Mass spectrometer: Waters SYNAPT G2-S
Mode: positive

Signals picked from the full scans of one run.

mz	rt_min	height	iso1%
180.306	12.77	9.7e2	-
180.543	12.77	9.6e2	-
189.209	12.77	7.5e2	-
182.802	12.77	7.4e2	-
180.609	12.77	7.2e2	-
180.411	12.78	7.9e2	-
114.136	12.78	6.9e2	-
182.583	12.78	6.3e2	-
114.096	12.80	1.0e3	-
114.002	12.80	8.6e2	-
115.697	12.80	6.1e2	-
115.216	12.82	5.6e2	-
114.013	12.83	8.1e2	-
180.361	12.83	7.2e2	-
180.381	12.83	7.1e2	-
182.695	12.83	7.0e2	-
189.176	12.83	6.5e2	-
115.702	12.85	6.6e2	-
182.667	12.87	8.0e2	-
117.102	12.87	7.9e2	-
180.563	12.87	5.5e2	-
722.160	12.89	1.7e3	-
115.790	12.89	1.1e3	-
180.469	12.89	9.1e2	-
115.346	12.89	5.2e2	-
761.219	12.89	5.1e2	-
180.506	12.90	9.3e2	-
180.426	12.90	8.2e2	-
114.178	12.90	7.9e2	-
114.128	12.90	7.7e2	-
115.297	12.90	7.4e2	-
115.668	12.90	6.3e2	-
115.269	12.90	5.7e2	-
115.339	12.90	5.2e2	-
115.899	12.93	6.2e2	-
182.722	12.93	5.2e2	-
180.613	12.93	5.0e2	-
115.381	12.95	6.5e2	-
182.081	12.95	6.3e2	-
114.085	12.98	6.8e2	-
